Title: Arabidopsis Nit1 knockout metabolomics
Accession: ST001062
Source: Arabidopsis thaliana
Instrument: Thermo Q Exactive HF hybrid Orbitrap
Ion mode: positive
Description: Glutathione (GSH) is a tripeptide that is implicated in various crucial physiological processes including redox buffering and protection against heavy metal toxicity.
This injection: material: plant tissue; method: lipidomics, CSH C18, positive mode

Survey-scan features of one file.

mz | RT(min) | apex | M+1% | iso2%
738.5300 | 4.15 | 7.0e5 | - | -
188.8874 | 4.15 | 6.7e5 | - | -
418.3897 | 4.15 | 5.8e5 | - | -
182.1327 | 4.15 | 5.4e5 | - | -
767.4847 | 4.16 | 4.8e6 | 45 | -
904.5998 | 4.16 | 4.7e6 | 47 | 15
590.4865 | 4.16 | 8.8e5 | - | -
439.3938 | 4.16 | 7.1e5 | - | -
563.4670 | 4.16 | 5.8e5 | - | -
554.4939 | 4.16 | 6.5e5 | - | -
190.6287 | 4.16 | 6.2e5 | - | -
143.3693 | 4.16 | 5.7e5 | - | -
670.4691 | 4.17 | 3.5e6 | 47 | 17
698.4750 | 4.17 | 1.2e6 | 35 | -
810.5383 | 4.19 | 3.7e6 | 49 | -
686.4755 | 4.19 | 3.2e6 | 49 | -
392.2879 | 4.19 | 2.1e6 | - | -
788.5457 | 4.19 | 1.9e6 | 57 | -
695.4646 | 4.19 | 1.6e6 | - | -
447.3471 | 4.19 | 1.4e6 | - | -
597.4887 | 4.19 | 1.1e6 | - | -
545.4722 | 4.19 | 9.8e5 | - | -
281.1653 | 4.19 | 7.1e5 | - | -
192.8720 | 4.19 | 6.1e5 | - | -
159.0112 | 4.19 | 5.5e5 | - | -
793.5586 | 4.19 | 4.5e6 | - | -
191.8839 | 4.19 | 4.1e6 | - | -
749.5196 | 4.19 | 4.0e6 | 49 | -
787.4762 | 4.19 | 2.5e6 | 62 | -
599.5049 | 4.19 | 1.5e6 | - | -
836.6252 | 4.19 | 1.2e6 | 56 | -
604.4923 | 4.19 | 1.1e6 | - | -
146.8640 | 4.19 | 1.0e6 | - | -
304.2125 | 4.19 | 8.7e5 | - | -
235.2058 | 4.19 | 7.2e5 | - | -
934.5692 | 4.19 | 6.7e5 | - | -
337.2738 | 4.20 | 3.9e6 | 19 | -
191.8894 | 4.20 | 2.9e6 | - | -
307.2269 | 4.20 | 2.6e6 | - | -
808.5535 | 4.20 | 8.5e5 | 60 | -
183.1375 | 4.20 | 6.2e5 | - | -
547.4725 | 4.21 | 2.4e6 | - | -
736.5134 | 4.22 | 2.1e6 | - | -
217.0888 | 4.22 | 9.9e5 | - | -
124.9999 | 4.23 | 1.2e6 | - | -
215.0879 | 4.23 | 7.5e5 | - | -
439.3785 | 4.24 | 3.0e6 | 45 | -
457.3891 | 4.24 | 1.2e6 | - | -
257.2111 | 4.25 | 4.2e6 | - | -
184.0735 | 4.25 | 3.9e6 | - | -
754.7610 | 4.25 | 1.6e6 | - | -
961.5886 | 4.25 | 2.7e6 | - | -
686.4768 | 4.26 | 3.3e6 | 55 | -
239.1535 | 4.26 | 1.3e6 | - | -
239.4045 | 4.26 | 8.7e5 | - | -
429.3729 | 4.28 | 4.5e6 | 35 | -
451.3574 | 4.28 | 4.1e6 | 32 | -
337.2742 | 4.28 | 3.8e6 | - | -
739.5122 | 4.28 | 2.1e6 | - | -
757.5242 | 4.28 | 3.8e6 | 55 | -
819.5721 | 4.28 | 3.0e6 | - | -
630.5085 | 4.28 | 2.4e6 | - | -
925.5307 | 4.28 | 2.1e6 | - | -
261.2215 | 4.28 | 2.0e6 | - | -
497.3109 | 4.28 | 1.4e6 | - | -
153.6187 | 4.28 | 1.3e6 | - | -
503.3736 | 4.28 | 8.6e5 | - | -
153.6223 | 4.28 | 8.5e5 | - | -
153.3678 | 4.29 | 3.1e6 | - | -
153.3717 | 4.29 | 2.2e6 | - | -
304.2083 | 4.29 | 2.1e6 | - | -
954.6163 | 4.29 | 1.9e6 | - | -
333.2425 | 4.30 | 2.8e6 | - | -
862.6412 | 4.30 | 1.8e6 | 79 | -
489.3575 | 4.30 | 7.5e5 | - | -
543.4060 | 4.30 | 6.8e5 | - | -
569.4356 | 4.30 | 5.6e5 | - | -
353.2686 | 4.30 | 5.3e5 | - | -
143.3692 | 4.32 | 2.5e6 | - | -
417.3152 | 4.32 | 1.3e6 | - | -
190.8795 | 4.32 | 1.1e6 | - | -
143.6202 | 4.32 | 1.1e6 | - | -
311.2585 | 4.32 | 8.7e5 | - | -
190.8847 | 4.32 | 6.6e5 | - | -
190.6286 | 4.32 | 2.3e6 | - | -
143.3728 | 4.32 | 1.7e6 | - | -
190.6340 | 4.32 | 1.6e6 | - | -
216.0957 | 4.32 | 1.2e6 | - | -
425.8016 | 4.33 | 5.1e6 | 54 | -
556.4581 | 4.34 | 7.6e5 | - | -
767.4846 | 4.34 | 2.3e6 | - | -
790.5626 | 4.34 | 2.0e6 | 38 | -
918.6144 | 4.34 | 1.4e6 | 63 | -
838.5433 | 4.34 | 1.1e6 | - | -
789.5380 | 4.34 | 6.1e5 | - | -
143.8766 | 4.34 | 5.8e5 | - | -
800.5448 | 4.35 | 9.5e5 | - | -
143.8732 | 4.35 | 7.5e5 | - | -
213.1363 | 4.35 | 6.6e5 | - | -
857.5159 | 4.36 | 1.3e6 | - | -
447.3471 | 4.36 | 9.1e5 | - | -
582.5247 | 4.36 | 6.4e5 | - | -
184.6235 | 4.37 | 3.8e6 | - | -
184.6288 | 4.37 | 2.7e6 | - | -
767.5478 | 4.37 | 2.1e6 | - | -
597.4883 | 4.37 | 2.1e6 | 44 | -
184.8742 | 4.37 | 1.7e6 | - | -
184.8795 | 4.37 | 1.1e6 | - | -
451.3576 | 4.37 | 6.8e5 | - | -
862.5712 | 4.37 | 5.8e5 | - | -
247.1668 | 4.37 | 5.6e5 | - | -
752.5227 | 4.38 | 4.7e6 | 43 | -
816.5164 | 4.38 | 4.2e6 | 54 | 16
641.5145 | 4.38 | 3.0e6 | 47 | 7
774.5644 | 4.38 | 2.2e6 | 42 | -
716.5683 | 4.38 | 4.8e6 | 38 | 11
926.5356 | 4.38 | 7.3e5 | 57 | -
790.5382 | 4.38 | 5.7e5 | - | -
760.4869 | 4.39 | 2.3e6 | 49 | -
823.5683 | 4.39 | 1.5e6 | - | -
944.6314 | 4.39 | 1.5e6 | 62 | -
930.6160 | 4.39 | 1.3e6 | 59 | -
759.5026 | 4.39 | 9.2e5 | - | -
549.4882 | 4.39 | 9.2e5 | 32 | -
702.5516 | 4.39 | 7.7e5 | 48 | -
820.5554 | 4.39 | 6.7e5 | - | -
554.5150 | 4.39 | 5.7e5 | - | -
854.6274 | 4.39 | 5.6e5 | 47 | -
411.7862 | 4.40 | 1.1e6 | 74 | -
206.0895 | 4.40 | 7.0e5 | - | -
341.3056 | 4.40 | 5.4e5 | - | -
141.0005 | 4.40 | 4.1e6 | - | -
232.1197 | 4.40 | 1.4e6 | - | -
214.0996 | 4.40 | 9.9e5 | - | -
236.0741 | 4.40 | 9.3e5 | - | -
281.1653 | 4.40 | 6.4e5 | - | -
160.0229 | 4.40 | 6.2e5 | - | -
214.1011 | 4.41 | 1.2e6 | - | -
822.5652 | 4.42 | 3.4e6 | - | -
785.5182 | 4.42 | 3.3e6 | 51 | 14
905.5795 | 4.42 | 2.2e6 | 45 | 13
935.5712 | 4.42 | 2.2e6 | 59 | 19
911.5720 | 4.42 | 1.6e6 | 60 | 22
949.5880 | 4.42 | 1.0e6 | 79 | -
771.5019 | 4.42 | 9.3e5 | 53 | -
601.5193 | 4.42 | 8.8e5 | - | -
878.5761 | 4.42 | 8.5e5 | 58 | -
156.1133 | 4.42 | 8.5e5 | - | -
601.4838 | 4.42 | 6.2e5 | - | -
824.5716 | 4.42 | 5.7e5 | - | -
961.5861 | 4.42 | 5.3e5 | 40 | -
236.1678 | 4.43 | 2.0e6 | 9 | -
782.4971 | 4.43 | 1.7e6 | 47 | 9
301.1410 | 4.43 | 1.4e6 | 18 | -
436.3424 | 4.43 | 6.7e5 | 25 | -
671.4656 | 4.43 | 5.8e5 | - | -
716.2302 | 4.43 | 5.7e5 | - | -
700.4922 | 4.44 | 3.9e6 | 40 | 11
163.1330 | 4.44 | 1.6e6 | - | -
693.4475 | 4.44 | 7.6e5 | 44 | -
200.0739 | 4.45 | 6.7e5 | - | -
324.2172 | 4.46 | 2.4e6 | 20 | -
563.4678 | 4.46 | 2.0e6 | 43 | 7
150.0268 | 4.46 | 2.0e6 | - | -
199.1887 | 4.46 | 1.7e6 | - | -
770.5803 | 4.46 | 1.5e6 | 49 | 11
300.1448 | 4.46 | 1.0e6 | - | -
719.4630 | 4.46 | 9.2e5 | - | -
599.5037 | 4.46 | 8.1e5 | 44 | -
187.0618 | 4.46 | 7.3e5 | - | -
767.5084 | 4.46 | 7.0e5 | 47 | -
762.5543 | 4.47 | 3.3e6 | 41 | -
561.4873 | 4.47 | 1.5e6 | 39 | -
750.5294 | 4.47 | 1.4e6 | 45 | -
697.4812 | 4.47 | 7.0e5 | 52 | -
867.5277 | 4.47 | 6.2e5 | - | -
547.4723 | 4.47 | 5.8e5 | 44 | -
531.4084 | 4.48 | 2.6e6 | 31 | -
219.0477 | 4.48 | 7.6e5 | - | -
872.6021 | 4.49 | 2.8e6 | 53 | 14
194.1542 | 4.49 | 2.0e6 | - | -
726.5068 | 4.49 | 1.5e6 | - | -
214.0777 | 4.49 | 1.3e6 | - | -
214.0802 | 4.49 | 1.1e6 | - | -
217.0888 | 4.49 | 9.0e5 | - | -
630.5101 | 4.49 | 7.0e5 | 45 | -
607.4343 | 4.49 | 6.4e5 | - | -
769.4997 | 4.50 | 4.2e6 | - | -
698.5008 | 4.50 | 1.7e6 | 40 | -
906.6170 | 4.50 | 1.3e6 | 59 | 22
970.6478 | 4.50 | 8.7e5 | 59 | -
397.3469 | 4.51 | 3.1e6 | 29 | -
424.7939 | 4.51 | 2.4e6 | 54 | -
543.4928 | 4.51 | 1.2e6 | 38 | -
214.1020 | 4.51 | 1.1e6 | - | -
727.5122 | 4.51 | 7.1e5 | - | -
159.0304 | 4.51 | 7.0e5 | - | -
233.1124 | 4.51 | 5.8e5 | - | -
626.5357 | 4.51 | 5.6e5 | - | -
881.5228 | 4.51 | 5.4e5 | 67 | -
770.5042 | 4.52 | 1.9e6 | - | -
406.7938 | 4.52 | 8.4e5 | 42 | -
426.4094 | 4.52 | 6.6e5 | - | -
784.5554 | 4.53 | 5.0e6 | 51 | -
796.5961 | 4.53 | 4.7e6 | 48 | 17
444.4202 | 4.53 | 3.6e6 | 34 | -
786.5046 | 4.53 | 3.3e6 | 56 | 13
429.3730 | 4.53 | 3.3e6 | 29 | -
861.5499 | 4.53 | 3.2e6 | 54 | -
700.4921 | 4.53 | 2.2e6 | 36 | -
812.5803 | 4.53 | 2.2e6 | 56 | -
445.3679 | 4.53 | 1.9e6 | 22 | -
806.5777 | 4.53 | 1.5e6 | 50 | -
409.3832 | 4.53 | 1.4e6 | - | -
806.5343 | 4.53 | 1.4e6 | 51 | -
612.5353 | 4.53 | 1.3e6 | 49 | -
734.5804 | 4.53 | 1.1e6 | 39 | -
616.4936 | 4.53 | 9.4e5 | 44 | -
938.5929 | 4.53 | 9.2e5 | - | -
366.2642 | 4.53 | 8.9e5 | - | -
909.4990 | 4.53 | 8.5e5 | 78 | -
816.6504 | 4.53 | 8.5e5 | - | -
774.5629 | 4.53 | 8.4e5 | - | -
883.5299 | 4.53 | 8.2e5 | 33 | -
410.3864 | 4.53 | 6.9e5 | - | -
350.2545 | 4.53 | 6.9e5 | - | -
800.6545 | 4.53 | 6.6e5 | 59 | -
258.0978 | 4.53 | 6.2e5 | - | -
242.1208 | 4.53 | 6.1e5 | - | -
159.0112 | 4.53 | 5.7e5 | - | -
563.4674 | 4.54 | 3.4e6 | - | -
403.7705 | 4.54 | 1.0e6 | 73 | -
718.5394 | 4.54 | 8.9e5 | - | -
751.5345 | 4.54 | 5.3e5 | - | -
309.2425 | 4.55 | 2.3e6 | - | -
192.1371 | 4.55 | 1.5e6 | - | -
307.2272 | 4.55 | 6.6e5 | - | -
192.3881 | 4.55 | 6.0e5 | - | -
337.2739 | 4.56 | 2.5e6 | 28 | -
564.4715 | 4.56 | 1.2e6 | - | -
192.1423 | 4.56 | 7.9e5 | - | -
571.4722 | 4.57 | 3.1e6 | 34 | -
731.8515 | 4.57 | 2.4e6 | - | -
756.9211 | 4.57 | 1.8e6 | - | -
124.9999 | 4.57 | 1.3e6 | - | -
311.2584 | 4.57 | 1.3e6 | - | -
184.0735 | 4.58 | 4.6e6 | - | -
756.1651 | 4.58 | 2.3e6 | - | -
189.6418 | 4.58 | 2.0e6 | - | -
750.8861 | 4.58 | 1.4e6 | - | -
786.5316 | 4.61 | 5.2e6 | 49 | -
233.1535 | 4.61 | 2.8e6 | - | -
233.1606 | 4.61 | 1.8e6 | - | -
233.4046 | 4.61 | 1.6e6 | - | -
215.0878 | 4.61 | 8.5e5 | - | -
573.4879 | 4.62 | 4.4e6 | 38 | -
937.5864 | 4.62 | 3.8e6 | 64 | -
804.5532 | 4.62 | 3.7e6 | - | -
782.9652 | 4.62 | 1.8e6 | - | -
782.1578 | 4.62 | 1.6e6 | - | -
261.2215 | 4.62 | 1.5e6 | - | -
233.4111 | 4.62 | 1.2e6 | - | -
776.5809 | 4.62 | 9.5e5 | - | -
689.4963 | 4.63 | 1.4e6 | - | -
304.2115 | 4.64 | 1.7e6 | - | -
805.5564 | 4.64 | 1.5e6 | - | -
892.5666 | 4.64 | 9.5e5 | - | -
403.7706 | 4.64 | 8.7e5 | - | -
826.5954 | 4.64 | 5.4e6 | 58 | 8
413.8016 | 4.64 | 4.4e6 | 48 | -
570.5100 | 4.64 | 3.6e6 | 33 | -
806.5317 | 4.64 | 2.4e6 | 63 | 18
618.5140 | 4.64 | 2.1e6 | - | -
750.5646 | 4.64 | 2.0e6 | - | -
963.6029 | 4.64 | 1.7e6 | 51 | -
339.2898 | 4.64 | 1.2e6 | - | -
599.5007 | 4.64 | 1.0e6 | - | -
543.4926 | 4.64 | 7.5e5 | - | -
726.5065 | 4.64 | 6.5e5 | - | -
219.0477 | 4.65 | 9.0e5 | - | -
304.2146 | 4.65 | 8.2e5 | - | -
198.6469 | 4.66 | 4.4e6 | 14 | -
198.8916 | 4.66 | 3.3e6 | - | -
777.5534 | 4.66 | 2.7e6 | 54 | -
198.8975 | 4.66 | 2.2e6 | - | -
137.3694 | 4.66 | 1.7e6 | - | -
743.4847 | 4.66 | 1.4e6 | - | -
137.3726 | 4.66 | 1.1e6 | - | -
184.6290 | 4.66 | 1.1e6 | - | -
864.6561 | 4.66 | 1.0e6 | - | -
153.8719 | 4.66 | 7.4e5 | - | -
137.6204 | 4.66 | 6.7e5 | - | -
632.5267 | 4.66 | 6.5e5 | - | -
184.6337 | 4.66 | 6.2e5 | - | -
821.5890 | 4.67 | 2.2e6 | - | -
233.1123 | 4.68 | 5.8e5 | - | -
677.6023 | 4.68 | 1.0e6 | 47 | -
179.1386 | 4.69 | 6.6e5 | - | -
815.5065 | 4.69 | 6.1e5 | - | -
179.1434 | 4.69 | 5.5e5 | - | -
919.5583 | 4.70 | 1.1e6 | 62 | -
324.2172 | 4.70 | 9.1e5 | - | -
790.5598 | 4.70 | 6.4e5 | - | -
186.1353 | 4.70 | 6.3e5 | - | -
726.5310 | 4.70 | 5.8e5 | - | -
769.5001 | 4.71 | 1.4e6 | - | -
681.4726 | 4.71 | 1.1e6 | 49 | -
695.6129 | 4.71 | 8.2e5 | - | -
920.6296 | 4.71 | 7.5e5 | 53 | -
852.6082 | 4.71 | 6.1e5 | - | -
736.4904 | 4.71 | 2.1e6 | 49 | -
801.6105 | 4.71 | 5.3e5 | - | -
178.6235 | 4.72 | 5.3e6 | - | -
573.4878 | 4.72 | 4.2e6 | 30 | -
178.6286 | 4.72 | 3.6e6 | - | -
178.8742 | 4.72 | 2.3e6 | - | -
178.8793 | 4.72 | 1.6e6 | - | -
769.5614 | 4.72 | 9.5e5 | - | -
191.1326 | 4.72 | 6.4e5 | - | -
202.1429 | 4.72 | 5.8e5 | - | -
143.8733 | 4.72 | 5.4e5 | - | -
179.1252 | 4.72 | 5.3e5 | - | -
864.6191 | 4.73 | 8.1e5 | 72 | -
236.0741 | 4.74 | 7.8e5 | - | -
214.1002 | 4.74 | 6.6e5 | - | -
214.1014 | 4.74 | 9.8e5 | - | -
984.6632 | 4.75 | 3.8e6 | 55 | 21
185.1274 | 4.75 | 2.8e6 | - | -
185.1327 | 4.75 | 1.8e6 | - | -
599.5029 | 4.75 | 1.3e6 | 46 | -
706.5386 | 4.75 | 1.3e6 | 36 | -
185.3782 | 4.75 | 1.3e6 | - | -
185.3834 | 4.75 | 8.9e5 | - | -
159.0305 | 4.76 | 8.3e5 | - | -
569.4359 | 4.77 | 2.5e6 | 40 | -
860.6027 | 4.77 | 6.7e5 | - | -
762.5043 | 4.78 | 3.7e6 | 48 | -
641.5148 | 4.78 | 2.4e6 | 38 | 20
754.5388 | 4.78 | 2.2e6 | 46 | -
854.5754 | 4.78 | 1.8e6 | 45 | -
989.6184 | 4.78 | 1.5e6 | 63 | 21
799.5336 | 4.78 | 1.4e6 | - | -
578.5190 | 4.78 | 1.1e6 | - | -
837.5491 | 4.78 | 1.0e6 | - | -
882.6157 | 4.78 | 6.7e5 | - | -
907.5597 | 4.78 | 6.5e5 | 51 | -
478.3899 | 4.78 | 6.2e5 | - | -
761.5181 | 4.78 | 6.1e5 | - | -
905.5702 | 4.78 | 6.0e5 | - | -
838.5572 | 4.78 | 1.0e6 | 47 | -
937.5876 | 4.78 | 6.8e5 | - | -
543.4930 | 4.78 | 5.5e5 | 41 | -
131.1625 | 4.79 | 1.3e6 | - | -
436.3425 | 4.79 | 5.7e5 | - | -
903.5643 | 4.80 | 2.2e6 | 57 | -
887.5708 | 4.80 | 6.9e5 | 60 | -
760.5947 | 4.80 | 1.9e6 | 52 | 15
236.1679 | 4.80 | 1.7e6 | - | -
773.5184 | 4.80 | 1.7e6 | 50 | 15
923.5160 | 4.80 | 1.7e6 | 74 | 45
909.5393 | 4.80 | 1.4e6 | 82 | 28
156.1133 | 4.80 | 8.3e5 | - | -
712.4926 | 4.80 | 7.5e5 | 39 | -
800.5379 | 4.80 | 6.6e5 | 27 | -
797.5194 | 4.80 | 5.7e5 | 46 | -
892.6078 | 4.80 | 5.3e5 | 68 | -
690.5081 | 4.81 | 3.8e6 | 47 | 11
324.2173 | 4.81 | 2.4e6 | 22 | -
395.3677 | 4.81 | 9.5e5 | 36 | -
880.5923 | 4.81 | 6.7e5 | - | -
603.5003 | 4.81 | 5.8e5 | - | -
700.5735 | 4.82 | 4.9e6 | 47 | 12
905.5075 | 4.82 | 3.2e6 | 80 | 43
864.5880 | 4.82 | 2.5e6 | 47 | 18
722.5554 | 4.82 | 2.2e6 | 41 | 10
301.1411 | 4.82 | 1.2e6 | 20 | -
214.0803 | 4.83 | 1.5e6 | - | -
214.0777 | 4.83 | 1.5e6 | - | -
411.3626 | 4.84 | 3.8e6 | 34 | 4
735.5644 | 4.84 | 1.4e6 | 17 | -
749.5181 | 4.84 | 1.4e6 | 47 | -
131.1626 | 4.84 | 1.3e6 | - | -
883.5379 | 4.84 | 1.1e6 | 55 | -
242.1209 | 4.84 | 6.1e5 | - | -
744.5624 | 4.85 | 2.7e6 | 40 | -
696.6171 | 4.85 | 5.5e5 | - | -
723.5186 | 4.85 | 5.2e6 | 41 | 10
281.1654 | 4.85 | 6.5e5 | - | -
745.5003 | 4.86 | 3.8e6 | 43 | 13
766.5374 | 4.87 | 4.1e6 | 45 | -
792.5549 | 4.87 | 2.0e6 | 48 | -
913.5877 | 4.87 | 1.9e6 | 58 | 17
908.6316 | 4.87 | 1.7e6 | 62 | 17
192.6391 | 4.87 | 8.9e5 | - | -
192.6447 | 4.87 | 6.0e5 | - | -
767.4830 | 4.87 | 5.3e5 | 38 | -
613.2664 | 4.88 | 4.6e6 | 34 | 7
891.5640 | 4.88 | 3.8e6 | 58 | 20
695.6136 | 4.88 | 1.3e6 | - | -
416.3651 | 4.88 | 9.1e5 | 32 | -
